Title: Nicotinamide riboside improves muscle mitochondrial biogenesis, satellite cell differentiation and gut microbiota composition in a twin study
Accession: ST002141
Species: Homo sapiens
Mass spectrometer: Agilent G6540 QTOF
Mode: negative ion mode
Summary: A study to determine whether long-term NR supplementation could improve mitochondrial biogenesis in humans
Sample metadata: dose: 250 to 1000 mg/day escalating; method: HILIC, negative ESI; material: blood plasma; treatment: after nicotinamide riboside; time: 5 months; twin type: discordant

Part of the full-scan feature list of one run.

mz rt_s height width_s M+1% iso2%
422.992 129 7.6e2 4 - -
562.997 130 1.0e3 45 - -
398.991 130 8.0e2 12 - -
769.008 130 7.9e2 17 - -
274.995 130 7.8e2 21 - -
638.993 130 7.6e2 4 - -
508.988 130 7.6e2 4 - -
390.999 131 1.1e3 20 - -
378.995 131 8.9e2 18 - -
757.006 131 7.9e2 24 - -
394.984 131 9.5e2 15 - -
470.997 131 9.5e2 40 - -
514.997 131 9.5e2 16 - -
565.001 131 9.2e2 6 - -
744.998 131 9.2e2 13 - -
438.994 131 8.4e2 12 - -
640.987 131 8.1e2 4 - -
685.002 131 7.9e2 20 - -
486.997 132 1.1e3 31 - -
424.993 132 1.0e3 11 - -
354.995 132 9.1e2 6 - -
446.997 132 8.4e2 30 - -
400.998 132 8.3e2 2 - -
779.010 132 7.9e2 10 - -
538.999 132 7.8e2 13 - -
388.995 132 9.4e2 18 - -
538.993 132 9.0e2 28 - -
467.005 132 8.5e2 2 - -
660.999 132 8.2e2 20 - -
428.996 133 8.6e2 10 - -
259.002 133 8.5e2 10 - -
580.992 134 8.3e2 4 - -
510.996 134 8.1e2 4 - -
368.986 134 8.0e2 7 - -
478.996 134 7.8e2 16 - -
481.003 134 9.5e2 10 - -
550.990 134 9.1e2 6 - -
519.002 134 9.0e2 5 - -
336.993 134 8.2e2 8 - -
400.993 135 9.6e2 4 - -
647.003 135 8.3e2 10 - -
540.994 135 8.2e2 17 - -
423.001 135 1.1e3 17 - -
512.999 135 9.0e2 43 - -
410.989 135 8.4e2 7 - -
720.999 135 8.2e2 65 - -
464.997 136 1.1e3 12 - -
420.997 136 1.0e3 35 - -
579.002 136 9.8e2 23 - -
516.998 136 9.7e2 60 - -
693.002 136 9.3e2 20 - -
450.998 136 8.9e2 10 - -
709.006 136 8.3e2 10 47 -
508.997 136 8.0e2 12 - -
594.998 136 8.0e2 24 - -
775.008 136 7.8e2 15 - -
430.994 137 9.4e2 8 - -
444.992 137 9.1e2 35 - -
689.003 137 8.3e2 37 - -
383.000 137 8.0e2 4 - -
320.993 137 7.6e2 10 - -
394.993 137 1.0e3 9 - -
456.997 137 8.9e2 4 - -
280.985 137 8.5e2 29 - -
489.000 137 8.3e2 10 - -
384.993 137 8.3e2 9 - -
536.999 137 8.2e2 4 - -
338.994 137 8.1e2 9 - -
616.996 137 8.1e2 7 - -
827.013 137 7.9e2 10 - -
454.998 138 1.1e3 10 - -
436.995 138 9.5e2 31 - -
426.990 138 8.6e2 14 - -
669.010 138 8.5e2 8 - -
318.988 139 1.2e3 10 - -
501.001 139 1.0e3 13 - -
564.999 139 1.0e3 12 - -
278.987 139 9.7e2 4 - -
180.989 139 9.2e2 16 - -
566.999 139 8.8e2 24 - -
611.002 139 8.6e2 64 - -
424.996 139 7.9e2 6 - -
256.987 139 7.6e2 17 - -
691.000 139 9.6e2 44 - -
366.995 139 8.6e2 20 - -
296.998 139 8.2e2 10 - -
460.997 139 7.8e2 28 - -
368.993 140 1.0e3 11 - -
588.995 140 9.6e2 26 - -
590.998 140 9.1e2 20 - -
518.996 140 8.6e2 29 - -
228.992 140 8.2e2 20 - -
560.997 140 8.2e2 15 - -
542.999 140 8.1e2 23 - -
453.001 140 8.1e2 10 - -
476.997 140 7.7e2 17 - -
448.997 140 8.9e2 36 - -
226.995 140 8.3e2 9 - -
779.001 140 7.9e2 21 - -
400.986 140 7.9e2 4 - -
606.999 141 9.0e2 59 - -
615.003 141 8.5e2 11 - -
707.003 141 8.1e2 7 - -
572.994 141 8.0e2 4 - -
759.002 141 7.8e2 39 - -
354.991 141 7.7e2 17 - -
434.994 142 9.3e2 6 - -
600.996 142 8.0e2 22 - -
334.994 142 7.7e2 6 - -
474.993 142 1.1e3 24 - -
336.996 142 9.5e2 10 - -
527.000 142 9.1e2 18 - -
388.997 142 9.0e2 9 - -
338.999 142 8.5e2 6 - -
616.999 142 8.4e2 21 - -
364.996 142 8.2e2 7 - -
312.995 142 7.8e2 5 - -
438.996 143 1.2e3 9 - -
464.995 143 1.0e3 7 - -
284.999 143 9.3e2 7 - -
654.999 143 8.7e2 18 - -
274.993 143 8.6e2 7 - -
510.993 143 8.5e2 6 - -
424.989 143 8.4e2 9 - -
346.997 143 7.9e2 16 - -
782.999 143 7.7e2 5 - -
668.997 144 9.4e2 12 - -
612.998 144 9.1e2 13 - -
626.998 144 8.8e2 21 - -
341.000 145 1.2e3 16 - -
384.991 145 1.1e3 4 - -
248.962 145 9.2e2 18 - -
402.993 145 8.9e2 7 - -
484.991 145 8.8e2 6 - -
344.988 145 8.8e2 7 - -
763.007 145 7.9e2 21 - -
430.998 145 9.0e2 9 - -
332.995 145 8.5e2 18 - -
496.998 145 8.5e2 21 - -
716.994 145 8.4e2 4 - -
368.999 145 7.9e2 5 - -
454.992 146 1.0e3 5 - -
470.990 146 8.8e2 7 - -
511.002 146 8.3e2 6 - -
632.999 146 7.9e2 6 - -
448.995 146 1.0e3 6 - -
558.991 146 9.2e2 10 - -
306.997 146 8.7e2 7 - -
637.001 146 8.5e2 30 - -
696.996 146 8.4e2 14 - -
813.000 146 8.3e2 10 - -
452.996 147 1.0e3 4 - -
334.988 147 8.8e2 10 - -
302.989 147 8.5e2 13 - -
536.999 148 1.0e3 29 - -
492.998 148 9.5e2 32 - -
384.998 148 9.4e2 6 - -
236.980 148 9.0e2 12 - -
554.998 148 8.8e2 4 - -
676.997 148 8.4e2 15 - -
733.001 148 8.6e2 34 - -
348.992 148 8.2e2 18 - -
579.001 148 7.8e2 13 - -
300.990 148 7.8e2 5 - -
506.996 149 1.1e3 13 - -
466.997 149 1.0e3 18 - -
751.004 149 9.3e2 58 - -
416.996 149 8.7e2 24 - -
589.001 149 7.8e2 6 - -
566.993 150 1.0e3 3 - -
386.989 150 9.7e2 20 - -
548.997 150 9.4e2 31 - -
641.001 150 9.3e2 17 - -
665.001 150 8.6e2 23 - -
727.001 150 8.6e2 23 - -
418.990 150 8.5e2 12 - -
645.001 150 8.5e2 51 - -
653.000 150 8.5e2 22 - -
379.000 150 8.4e2 10 - -
544.993 150 8.0e2 20 - -
564.995 150 7.6e2 6 - -
374.991 150 1.2e3 21 - -
504.999 150 1.1e3 28 - -
498.998 150 1.0e3 52 - -
827.004 150 8.7e2 15 - -
262.996 150 8.4e2 5 - -
679.000 150 8.4e2 20 - -
683.002 150 7.8e2 12 - -
380.999 150 7.7e2 7 - -
582.998 151 1.1e3 23 - -
596.999 151 1.0e3 7 - -
622.994 151 1.0e3 18 - -
731.004 151 1.0e3 9 - -
885.546 151 9.5e2 6 - -
191.019 151 9.4e2 7 - -
520.996 151 9.3e2 15 - -
483.000 151 9.2e2 9 - -
513.000 151 9.1e2 5 - -
473.146 151 8.0e2 4 - -
743.007 151 7.9e2 4 - -
